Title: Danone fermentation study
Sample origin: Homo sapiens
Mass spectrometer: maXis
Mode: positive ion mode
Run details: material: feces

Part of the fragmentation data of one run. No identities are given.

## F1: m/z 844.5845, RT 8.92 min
844.586  100.0
842.609  6.1
842.112  5.2
842.257  0.9
841.919  0.9
841.604  0.8
621.419  0.8
679.461  0.8
841.242  0.7
563.380  0.6
737.506  0.6
833.582  0.5

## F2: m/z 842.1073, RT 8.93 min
842.108  100.0
621.420  47.8
679.456  36.5
505.340  30.8
737.505  30.4
389.253  29.9
795.553  29.7
226.951  27.3
447.290  26.6
563.376  25.0
503.323  20.2
822.571  17.0
833.588  17.0
839.577  16.8
244.167  15.6
331.210  15.5
273.184  15.0
175.136  14.1
371.242  13.3
387.233  13.3
822.241  12.9
186.125  12.3
796.538  12.1
561.359  11.5
117.090  11.2

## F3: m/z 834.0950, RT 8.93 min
117.091  100.0
175.132  90.7
273.188  85.8
244.165  69.0
302.210  65.7
215.145  65.5
186.124  62.9
447.293  62.0
505.333  59.7
389.251  58.5
563.381  56.6
737.504  50.8
679.458  49.0
99.080  47.6
621.430  45.2
233.173  42.0
830.576  38.9
226.952  36.8
795.547  36.1
830.064  31.5
101.096  28.9
157.109  28.4
293.203  25.4
622.415  23.8
680.466  23.5
619.394  23.3
176.135  22.6
331.214  21.7
313.200  21.0
81.029  20.8
448.302  20.0
831.066  19.6
87.046  19.1
796.542  19.1
418.297  18.7
738.508  18.2

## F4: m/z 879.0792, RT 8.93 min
844.586  100.0
845.089  92.1
845.587  44.9
846.095  14.2
845.012  7.5
846.604  5.2
844.086  4.9
843.574  4.5
226.954  4.1
875.589  3.0
847.104  2.8
430.911  2.5
845.215  2.3
822.243  2.2
337.108  2.1
472.902  2.1

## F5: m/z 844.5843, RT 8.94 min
844.585  100.0
842.609  4.8
842.104  3.8
841.583  1.0
841.914  0.8
563.377  0.8
621.420  0.7
505.335  0.7
389.255  0.6
679.455  0.6
447.297  0.6
842.254  0.6
737.502  0.5

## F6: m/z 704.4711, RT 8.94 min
704.471  100.0
226.951  17.9
702.496  13.8
430.920  7.4
157.117  6.3
184.078  5.4
469.319  4.7
681.971  4.6
701.994  4.3
200.953  4.1
652.427  4.0
293.202  3.9
158.965  3.8
195.134  3.8
365.133  3.6
681.452  3.6
643.458  3.5
702.123  3.4
343.768  3.2
702.403  3.0
215.170  3.0
681.216  2.9
682.977  2.9
670.420  2.7
81.032  2.6
235.162  2.6
561.970  2.6
566.889  2.4
601.409  2.4
653.047  2.3
329.196  2.2
539.469  2.2

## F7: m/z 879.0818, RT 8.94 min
844.585  100.0
845.086  81.2
845.589  43.4
846.088  20.3
844.089  6.6
226.951  6.4
843.567  5.6
846.576  3.6
879.083  2.4
158.961  2.3
875.105  2.1
843.480  2.0

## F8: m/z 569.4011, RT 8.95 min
226.951  100.0
282.284  98.7
566.570  85.9
158.963  68.1
311.315  60.4
310.316  55.7
283.283  53.7
430.914  42.9
389.251  40.3
294.940  35.6
90.977  34.2
563.382  31.5
247.830  28.9
505.341  26.9
117.091  23.5
281.295  23.2
438.288  21.1
99.082  20.5
567.568  20.5
186.130  20.1
215.145  20.1
447.299  19.8
300.311  18.8
81.031  18.1
175.136  18.1

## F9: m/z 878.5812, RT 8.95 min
844.584  100.0
845.085  97.6
845.591  46.5
846.090  17.8
878.575  6.8
844.076  6.5
843.573  6.4
846.570  5.4
226.951  2.6
875.061  2.4
822.585  2.4
337.111  2.3
874.595  2.0
101.071  2.0

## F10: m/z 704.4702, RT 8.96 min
704.471  100.0
430.912  11.7
226.952  9.9
365.135  8.3
701.988  7.5
362.922  4.8
681.965  4.6
158.967  3.8
701.487  2.8
669.426  2.6
566.894  2.1
365.743  2.0
550.742  2.0
498.900  2.0
228.956  1.9
281.203  1.9
322.207  1.9
681.472  1.9
695.340  1.9
631.411  1.8
184.078  1.7
206.144  1.7
316.973  1.7
702.469  1.7
353.801  1.7
652.962  1.7
701.570  1.7
438.185  1.6
544.367  1.6
615.400  1.6
330.207  1.5
409.290  1.5
80.947  1.5
427.264  1.5
514.967  1.5
566.858  1.5

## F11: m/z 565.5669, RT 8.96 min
282.279  100.0
565.569  90.3
310.311  78.9
327.334  31.3
226.952  29.7
447.292  21.2
311.314  18.3
299.308  17.1
409.771  15.9
389.257  14.9
563.377  14.9
283.284  13.8
281.298  13.5
158.964  13.0
215.141  12.6
409.264  11.4
309.323  10.4
506.339  10.3
244.167  10.1
438.287  9.9
90.976  9.8
273.195  9.8
505.333  9.5
81.031  8.9
300.309  8.5
175.131  7.6
228.820  7.5
313.197  7.3
362.921  7.1
331.209  7.0
553.630  6.7
561.355  6.5
439.288  6.2
233.175  6.1
371.247  6.1
267.181  6.0

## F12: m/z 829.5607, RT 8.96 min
829.559  100.0
302.206  20.2
331.227  19.9
117.093  18.4
505.331  16.9
621.423  16.0
737.499  16.0
186.126  15.4
175.132  15.3
806.553  14.7
215.145  14.1
389.257  13.3
302.710  12.5
563.373  12.4
447.293  11.7
679.462  10.8
795.552  9.9
115.076  9.5
244.166  8.6
235.162  8.3
184.889  7.9
273.189  7.9
233.175  7.5
680.458  7.3
81.031  7.2
87.043  7.1
159.138  6.9
827.088  6.6
226.950  6.6
101.098  6.3
390.278  6.2
282.191  6.1
157.109  6.0
313.200  5.9
807.073  5.6
331.732  5.4
